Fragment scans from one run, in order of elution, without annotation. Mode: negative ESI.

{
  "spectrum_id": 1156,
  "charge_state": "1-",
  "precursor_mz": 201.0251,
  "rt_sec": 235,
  "mass_to_charge": [53.9415,59.0124,61.9870,157.0345,159.0141,159.0498,201.0250],
  "h": [1,100,2,3,8,2,12]
}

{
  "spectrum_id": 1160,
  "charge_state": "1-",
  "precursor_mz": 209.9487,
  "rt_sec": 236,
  "mass_to_charge": [61.9869,62.0381,169.7993,173.0722,202.9429,209.9485],
  "h": [100,1,1,1,1,36]
}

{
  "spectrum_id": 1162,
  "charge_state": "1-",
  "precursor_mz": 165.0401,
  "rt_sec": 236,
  "mass_to_charge": [74.9893,91.0207,92.9999,149.0085,150.0088,165.0399],
  "h": [5,4,7,100,1,14]
}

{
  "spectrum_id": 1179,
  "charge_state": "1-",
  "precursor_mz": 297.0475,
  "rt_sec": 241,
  "mass_to_charge": [77.9945,110.9858,149.0085,150.1065,264.9841,297.0470],
  "h": [16,15,74,19,40,100]
}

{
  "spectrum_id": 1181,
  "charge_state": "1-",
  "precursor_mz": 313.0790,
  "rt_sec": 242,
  "mass_to_charge": [74.9894,91.0207,93.0000,216.9033,223.0285],
  "h": [10,100,14,3,6]
}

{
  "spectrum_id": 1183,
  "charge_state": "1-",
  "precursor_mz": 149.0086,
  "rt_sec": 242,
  "mass_to_charge": [65.0130,65.9969,74.9894,92.9999,120.9535,149.0085],
  "h": [5,6,4,6,6,100]
}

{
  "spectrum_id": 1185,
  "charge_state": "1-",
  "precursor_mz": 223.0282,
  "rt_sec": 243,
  "mass_to_charge": [59.0123,74.9893,93.0001,149.0087,206.9968,223.0281],
  "h": [1,4,4,4,2,100]
}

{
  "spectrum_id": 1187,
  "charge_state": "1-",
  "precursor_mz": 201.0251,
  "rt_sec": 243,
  "mass_to_charge": [59.0124,159.0136,159.0499,201.0252],
  "h": [100,5,2,12]
}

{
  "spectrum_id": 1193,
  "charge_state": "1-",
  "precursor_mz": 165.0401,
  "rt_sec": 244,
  "mass_to_charge": [74.9893,91.0206,92.9999,149.0086,150.0085,165.0400],
  "h": [5,4,7,100,2,14]
}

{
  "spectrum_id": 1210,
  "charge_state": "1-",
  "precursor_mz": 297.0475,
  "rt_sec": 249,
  "mass_to_charge": [75.9201,142.1769,149.0085,155.1617,166.9301,264.9838,281.0169,297.0470],
  "h": [13,14,45,16,18,23,14,100]
}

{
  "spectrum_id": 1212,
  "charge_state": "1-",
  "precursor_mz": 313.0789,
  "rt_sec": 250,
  "mass_to_charge": [74.9894,88.8649,91.0207,93.0000,153.1270,181.9122],
  "h": [11,2,100,13,3,3]
}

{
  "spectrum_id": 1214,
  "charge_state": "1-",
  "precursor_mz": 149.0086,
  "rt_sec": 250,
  "mass_to_charge": [53.0703,65.9973,74.9894,76.9866,93.0003,149.0085],
  "h": [3,4,5,3,7,100]
}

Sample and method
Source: Homo sapiens
Mass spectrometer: Thermo Scientific Q Exactive Orbitrap
Study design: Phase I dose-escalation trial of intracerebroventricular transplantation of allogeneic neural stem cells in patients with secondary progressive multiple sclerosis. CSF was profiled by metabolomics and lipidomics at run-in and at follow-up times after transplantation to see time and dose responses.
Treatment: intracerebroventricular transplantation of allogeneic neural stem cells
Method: lipidomics negative mode
Material: cerebrospinal fluid
Clinical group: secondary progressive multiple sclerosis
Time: 1 month after transplantation
Data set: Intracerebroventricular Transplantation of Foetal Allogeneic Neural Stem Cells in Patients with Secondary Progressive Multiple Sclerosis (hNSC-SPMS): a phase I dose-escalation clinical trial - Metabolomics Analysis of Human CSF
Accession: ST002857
